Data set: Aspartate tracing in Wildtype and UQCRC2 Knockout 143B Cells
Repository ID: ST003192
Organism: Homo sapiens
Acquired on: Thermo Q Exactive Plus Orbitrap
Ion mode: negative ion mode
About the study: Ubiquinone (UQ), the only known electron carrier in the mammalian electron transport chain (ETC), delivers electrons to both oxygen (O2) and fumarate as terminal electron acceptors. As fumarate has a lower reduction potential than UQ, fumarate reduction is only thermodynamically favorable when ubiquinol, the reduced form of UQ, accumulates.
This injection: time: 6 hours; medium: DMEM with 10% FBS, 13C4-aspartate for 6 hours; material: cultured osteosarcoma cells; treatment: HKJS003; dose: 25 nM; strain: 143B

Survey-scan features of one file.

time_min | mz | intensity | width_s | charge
1.25 | 121.028 | 8.3e5 | 7 | -
1.28 | 106.040 | 4.7e5 | 15 | -
1.30 | 123.044 | 8.0e5 | 52 | -
1.30 | 128.034 | 5.0e5 | 12 | -
1.35 | 143.106 | 1.6e6 | 9 | -
1.40 | 128.034 | 4.7e5 | 22 | -
1.42 | 885.549 | 8.9e5 | 9 | 1
1.42 | 883.534 | 4.4e5 | 9 | 1
1.42 | 747.518 | 3.2e5 | 9 | 1
1.43 | 485.282 | 2.7e6 | 7 | 1
1.43 | 473.282 | 1.0e6 | 7 | 1
1.45 | 339.199 | 1.6e6 | 19 | 1
1.45 | 536.504 | 2.8e5 | 9 | 1
1.49 | 842.555 | 3.0e5 | 16 | 1
1.52 | 766.538 | 3.9e5 | 19 | -
1.52 | 374.244 | 7.0e5 | 19 | 1
1.54 | 325.184 | 2.8e6 | 22 | 1
1.54 | 868.570 | 3.2e5 | 17 | 1
1.54 | 844.570 | 3.0e5 | 16 | 1
1.57 | 311.168 | 3.4e6 | 19 | 1
1.57 | 792.539 | 5.5e5 | 19 | 1
1.57 | 818.555 | 5.0e5 | 17 | 1
1.59 | 265.147 | 6.1e5 | 19 | 1
1.61 | 763.560 | 3.6e5 | 19 | -
1.62 | 297.152 | 1.9e6 | 16 | 1
1.62 | 321.174 | 3.0e5 | 15 | 1
1.64 | 820.571 | 1.7e6 | 23 | 1
1.64 | 846.586 | 6.4e5 | 23 | 1
1.66 | 794.554 | 3.3e5 | 20 | 1
1.69 | 269.131 | 3.4e5 | 12 | 1
1.69 | 227.201 | 4.5e6 | 15 | 1
1.71 | 121.028 | 8.7e5 | 26 | -
1.76 | 269.139 | 5.0e5 | 10 | 1
1.78 | 166.053 | 1.3e6 | 16 | -
1.86 | 121.028 | 8.8e5 | 15 | -
1.86 | 171.138 | 7.6e5 | 76 | -
1.88 | 89.023 | 2.9e5 | 60 | -
1.93 | 192.048 | 3.6e6 | 10 | 1
1.93 | 333.091 | 1.3e6 | 10 | 1
1.93 | 289.101 | 8.2e5 | 9 | 1
1.93 | 128.034 | 4.7e5 | 6 | -
2.02 | 166.053 | 1.4e6 | 19 | -
2.02 | 94.979 | 6.2e5 | 46 | -
2.02 | 242.175 | 4.1e5 | 9 | 1
2.05 | 143.106 | 2.0e6 | 54 | -
2.15 | 123.044 | 7.6e5 | 6 | -
2.15 | 285.126 | 7.9e5 | 7 | 1
2.17 | 207.011 | 4.8e5 | 7 | 1
2.19 | 129.054 | 2.3e6 | 7 | 1
2.19 | 94.979 | 5.9e5 | 10 | -
2.19 | 526.165 | 3.0e5 | 4 | 1
2.20 | 236.092 | 4.4e5 | 4 | 1
2.22 | 202.107 | 5.1e5 | 7 | 1
2.22 | 128.034 | 4.7e5 | 9 | -
2.29 | 121.028 | 8.6e5 | 19 | -
2.29 | 143.070 | 3.5e5 | 13 | -
2.32 | 93.033 | 3.9e6 | 22 | -
2.32 | 123.044 | 7.8e5 | 6 | -
2.32 | 106.040 | 5.5e5 | 13 | 1
2.32 | 130.086 | 4.1e5 | 9 | -
2.41 | 121.028 | 8.8e5 | 7 | -
2.44 | 129.091 | 2.2e6 | 15 | -
2.44 | 94.979 | 5.7e5 | 9 | -
2.44 | 143.070 | 3.2e5 | 9 | -
2.46 | 128.034 | 5.2e5 | 26 | -
2.46 | 130.086 | 4.0e5 | 9 | 1
2.54 | 121.028 | 8.6e5 | 4 | -
2.56 | 94.979 | 5.7e5 | 9 | -
2.61 | 121.028 | 8.8e5 | 6 | -
2.61 | 129.054 | 3.5e5 | 16 | -
2.66 | 143.070 | 3.1e5 | 13 | -
2.68 | 94.979 | 6.0e5 | 9 | -
2.71 | 249.022 | 8.0e5 | 13 | 1
2.71 | 123.044 | 8.0e5 | 28 | -
2.71 | 130.086 | 3.8e5 | 7 | -
2.73 | 143.106 | 1.6e6 | 115 | -
2.73 | 171.138 | 5.5e5 | 50 | -
2.73 | 143.070 | 3.3e5 | 17 | -
2.75 | 93.033 | 3.8e6 | 9 | 1
2.75 | 129.091 | 2.3e6 | 28 | -
2.83 | 116.927 | 3.0e5 | 22 | -
2.92 | 121.028 | 9.2e5 | 13 | -
2.97 | 106.040 | 5.1e5 | 22 | -
3.02 | 190.053 | 9.7e5 | 29 | 1
3.05 | 93.033 | 3.7e6 | 25 | -
3.05 | 128.034 | 5.2e5 | 22 | -
3.14 | 121.028 | 9.1e5 | 6 | -
3.14 | 123.044 | 7.8e5 | 9 | -
3.14 | 143.070 | 3.4e5 | 12 | -
3.14 | 130.086 | 3.4e5 | 6 | -
3.22 | 128.034 | 5.0e5 | 13 | -
3.29 | 353.048 | 8.7e5 | 19 | 1
3.29 | 94.036 | 2.7e5 | 89 | -
3.36 | 94.979 | 5.7e5 | 6 | -
3.39 | 171.138 | 5.6e5 | 277 | -
3.39 | 130.086 | 3.7e5 | 9 | -
3.43 | 93.033 | 3.7e6 | 12 | -
3.43 | 129.091 | 2.2e6 | 70 | -
3.43 | 143.070 | 3.3e5 | 10 | -
3.46 | 166.053 | 2.0e6 | 90 | -
3.46 | 123.044 | 7.8e5 | 6 | -
3.48 | 121.028 | 8.8e5 | 23 | -
3.48 | 128.034 | 5.0e5 | 16 | -
3.48 | 116.927 | 2.7e5 | 36 | -
3.51 | 129.054 | 2.9e5 | 7 | 1
3.58 | 123.044 | 8.1e5 | 9 | -
3.58 | 130.086 | 4.0e5 | 20 | -
3.60 | 183.065 | 5.1e5 | 17 | 1
3.60 | 129.054 | 2.8e5 | 16 | -
3.68 | 93.033 | 3.7e6 | 15 | -
3.73 | 121.028 | 8.5e5 | 12 | -
3.73 | 128.034 | 5.2e5 | 9 | -
3.75 | 123.044 | 7.5e5 | 7 | -
3.75 | 133.990 | 5.9e5 | 12 | -
3.77 | 168.065 | 6.4e5 | 20 | 1
3.77 | 150.055 | 2.7e5 | 20 | -
3.80 | 94.979 | 6.0e5 | 16 | -
3.87 | 166.053 | 2.0e6 | 16 | -
3.87 | 123.044 | 8.2e5 | 6 | -
3.87 | 143.070 | 3.1e5 | 15 | -
3.90 | 133.990 | 6.7e5 | 10 | 1
3.94 | 129.054 | 2.7e5 | 7 | 1
3.97 | 93.033 | 3.6e6 | 7 | -
3.99 | 121.028 | 9.2e5 | 18 | -
4.02 | 94.979 | 6.0e5 | 10 | -
4.02 | 130.086 | 4.1e5 | 10 | -
4.02 | 143.070 | 3.1e5 | 6 | -
4.04 | 93.033 | 3.7e6 | 35 | -
4.04 | 128.034 | 5.5e5 | 23 | -
4.04 | 129.054 | 2.8e5 | 7 | -
4.11 | 143.070 | 3.3e5 | 19 | -
4.19 | 123.044 | 7.9e5 | 13 | -
4.19 | 129.054 | 2.7e5 | 9 | -
4.24 | 128.034 | 4.7e5 | 6 | -
4.33 | 143.106 | 1.5e6 | 7 | -
4.36 | 129.091 | 1.9e6 | 10 | -
4.41 | 106.040 | 8.1e5 | 6 | 1
4.43 | 94.979 | 6.0e5 | 17 | -
4.45 | 143.106 | 1.4e6 | 9 | -
4.45 | 123.044 | 8.2e5 | 12 | -
4.48 | 121.028 | 8.7e5 | 6 | -
4.48 | 88.039 | 7.4e5 | 13 | -
4.48 | 129.054 | 2.9e5 | 19 | -
4.50 | 130.086 | 3.6e5 | 19 | 1
4.50 | 87.007 | 3.3e5 | 22 | -
4.55 | 129.091 | 2.0e6 | 19 | -
4.55 | 143.106 | 1.4e6 | 7 | -
4.57 | 459.195 | 6.6e5 | 20 | -
4.57 | 240.085 | 3.6e5 | 29 | 1
4.57 | 143.070 | 3.2e5 | 25 | -
4.60 | 218.102 | 3.7e7 | 23 | 1
4.60 | 146.081 | 6.9e5 | 22 | 1
4.60 | 94.979 | 5.9e5 | 20 | -
4.60 | 445.199 | 4.2e5 | 16 | 1
4.60 | 429.190 | 3.6e5 | 25 | -
4.62 | 437.213 | 2.7e6 | 19 | 1
4.62 | 88.039 | 9.6e5 | 9 | 1
4.62 | 128.034 | 4.5e5 | 7 | -
4.62 | 129.054 | 3.0e5 | 25 | -
4.65 | 93.033 | 3.6e6 | 30 | -
4.65 | 110.974 | 6.9e5 | 17 | -
4.72 | 123.044 | 8.6e5 | 22 | -
4.72 | 128.034 | 5.3e5 | 6 | -
4.72 | 130.086 | 3.7e5 | 20 | -
4.72 | 89.023 | 3.0e5 | 55 | 1
4.74 | 281.099 | 3.2e5 | 33 | -
4.81 | 121.028 | 8.8e5 | 4 | -
4.84 | 164.070 | 8.9e6 | 14 | 1
4.84 | 147.044 | 4.9e5 | 9 | -
4.89 | 121.028 | 9.2e5 | 9 | -
4.89 | 190.071 | 5.3e5 | 14 | 1
4.89 | 121.039 | 2.9e5 | 25 | -
4.89 | 166.017 | 2.7e5 | 16 | -
4.93 | 181.049 | 5.5e5 | 16 | 1
4.96 | 82.953 | 2.8e5 | 13 | -
4.98 | 123.044 | 8.3e5 | 7 | -
4.98 | 143.070 | 3.5e5 | 22 | -
5.01 | 129.091 | 1.8e6 | 6 | -
5.06 | 121.028 | 8.5e5 | 6 | -
5.06 | 129.054 | 2.8e5 | 7 | -
5.08 | 106.040 | 1.1e6 | 6 | 1
5.08 | 107.035 | 3.5e5 | 6 | -
5.10 | 129.091 | 2.0e6 | 41 | -
5.10 | 94.979 | 6.9e5 | 12 | -
5.13 | 166.053 | 2.6e6 | 232 | -
5.13 | 143.106 | 1.4e6 | 12 | -
5.13 | 123.044 | 8.7e5 | 6 | -
5.13 | 121.028 | 8.5e5 | 9 | -
5.15 | 89.023 | 1.4e6 | 6 | -
5.25 | 160.060 | 3.3e5 | 16 | 1
5.25 | 129.054 | 2.8e5 | 17 | -
5.27 | 143.070 | 3.1e5 | 13 | -
5.30 | 89.023 | 7.4e6 | 6 | -
5.35 | 130.086 | 1.2e7 | 36 | 1
5.35 | 93.033 | 3.5e6 | 45 | -
5.35 | 121.028 | 8.9e5 | 9 | -
5.35 | 94.979 | 8.3e5 | 12 | -
5.37 | 123.044 | 8.5e5 | 16 | -
5.39 | 89.023 | 1.3e7 | 10 | 1
5.47 | 218.102 | 1.0e6 | 6 | -
